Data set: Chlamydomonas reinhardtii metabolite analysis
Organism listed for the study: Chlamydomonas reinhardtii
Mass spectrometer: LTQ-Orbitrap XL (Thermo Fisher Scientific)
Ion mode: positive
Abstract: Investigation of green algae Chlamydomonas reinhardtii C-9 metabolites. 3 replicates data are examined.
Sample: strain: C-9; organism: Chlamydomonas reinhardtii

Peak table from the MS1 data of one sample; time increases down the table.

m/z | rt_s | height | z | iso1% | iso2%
305.095 | 141 | 3.0e4 | - | - | -
811.885 | 146 | 3.2e4 | - | - | -
609.325 | 149 | 3.2e4 | - | - | -
810.325 | 149 | 3.1e4 | - | - | -
810.497 | 151 | 3.8e4 | - | - | -
483.749 | 153 | 2.9e4 | - | - | -
847.376 | 158 | 4.2e4 | 1 | 58 | -
810.847 | 160 | 7.0e4 | - | - | -
549.270 | 160 | 5.8e4 | - | - | -
420.690 | 160 | 5.5e4 | - | - | -
572.579 | 160 | 5.3e4 | - | - | -
839.928 | 160 | 4.7e4 | - | - | -
554.599 | 160 | 4.6e4 | - | - | -
494.908 | 160 | 3.9e4 | - | - | -
864.865 | 160 | 3.4e4 | - | - | -
816.659 | 160 | 3.4e4 | - | - | -
810.540 | 160 | 3.4e4 | - | - | -
810.993 | 165 | 5.9e4 | - | - | -
309.989 | 165 | 5.4e4 | - | - | -
1226.080 | 165 | 3.2e4 | - | - | -
416.200 | 167 | 3.5e4 | - | - | -
1024.933 | 167 | 3.3e4 | - | - | -
893.944 | 167 | 3.2e4 | - | - | -
1419.691 | 167 | 2.9e4 | - | - | -
810.847 | 169 | 4.7e4 | - | - | -
1124.629 | 169 | 3.4e4 | - | - | -
563.340 | 171 | 1.0e5 | - | - | -
609.312 | 171 | 5.3e4 | - | - | -
609.326 | 171 | 4.2e4 | - | - | -
608.272 | 171 | 3.6e4 | - | - | -
456.879 | 171 | 3.3e4 | - | - | -
1665.898 | 171 | 3.2e4 | - | - | -
810.526 | 171 | 3.2e4 | - | - | -
1621.493 | 171 | 3.1e4 | - | - | -
810.485 | 180 | 6.8e4 | 2 | 75 | -
810.943 | 183 | 1.6e5 | 1 | 20 | -
609.301 | 183 | 1.0e5 | - | - | -
609.259 | 183 | 8.8e4 | - | - | -
307.992 | 183 | 5.3e4 | - | - | -
810.507 | 183 | 4.3e4 | - | - | -
235.184 | 183 | 4.2e4 | - | - | -
1120.534 | 183 | 3.1e4 | - | - | -
1283.644 | 183 | 3.0e4 | - | - | -
810.378 | 185 | 1.5e5 | 2 | 82 | -
609.304 | 185 | 7.9e4 | - | - | -
811.443 | 185 | 6.2e4 | 2 | 52 | -
498.579 | 185 | 5.1e4 | - | - | -
889.393 | 185 | 3.4e4 | - | - | -
856.924 | 185 | 3.2e4 | - | - | -
1007.453 | 187 | 6.4e4 | - | - | -
810.493 | 187 | 5.8e4 | 2 | 92 | -
424.935 | 187 | 4.9e4 | - | - | -
1196.921 | 187 | 3.3e4 | - | - | -
986.308 | 187 | 3.2e4 | - | - | -
466.879 | 187 | 2.9e4 | - | - | -
816.408 | 187 | 2.9e4 | - | - | -
810.342 | 189 | 5.9e4 | 1 | 53 | -
985.972 | 189 | 4.9e4 | - | - | -
271.945 | 189 | 3.2e4 | - | - | -
881.883 | 189 | 2.9e4 | - | - | -
1204.583 | 192 | 2.9e4 | - | - | -
609.262 | 198 | 8.4e4 | - | - | -
310.006 | 198 | 7.0e4 | - | - | -
1113.545 | 198 | 3.0e4 | - | - | -
810.363 | 203 | 6.9e4 | - | - | -
407.197 | 203 | 3.6e4 | - | - | -
811.476 | 203 | 3.4e4 | - | - | -
609.324 | 203 | 3.4e4 | - | - | -
554.926 | 205 | 3.0e4 | - | - | -
810.517 | 205 | 2.9e4 | - | - | -
810.879 | 207 | 1.3e5 | - | - | -
415.949 | 207 | 1.0e5 | - | - | -
889.363 | 212 | 3.0e4 | - | - | -
424.684 | 214 | 6.4e4 | - | - | -
309.989 | 214 | 5.2e4 | - | - | -
1004.946 | 214 | 4.2e4 | - | - | -
504.574 | 214 | 3.0e4 | - | - | -
608.272 | 219 | 5.6e4 | - | - | -
594.256 | 219 | 3.8e4 | - | - | -
563.339 | 220 | 7.6e4 | - | - | -
810.979 | 220 | 5.0e4 | - | - | -
819.902 | 220 | 3.5e4 | - | - | -
310.004 | 225 | 5.5e4 | - | - | -
451.553 | 228 | 4.6e4 | - | - | -
609.301 | 234 | 8.1e4 | - | - | -
609.326 | 234 | 3.3e4 | - | - | -
609.247 | 234 | 3.1e4 | - | - | -
609.257 | 236 | 8.1e4 | 1 | 32 | -
608.274 | 236 | 5.1e4 | - | - | -
889.864 | 236 | 3.1e4 | - | - | -
1124.741 | 236 | 2.9e4 | - | - | -
810.498 | 239 | 4.9e4 | - | - | -
412.204 | 239 | 3.7e4 | - | - | -
1197.591 | 239 | 3.7e4 | - | - | -
811.945 | 239 | 3.4e4 | - | - | -
811.340 | 239 | 3.2e4 | - | - | -
1620.490 | 241 | 5.2e4 | - | - | -
810.326 | 241 | 3.0e4 | - | - | -
810.365 | 243 | 6.0e4 | - | - | -
746.385 | 243 | 3.2e4 | - | - | -
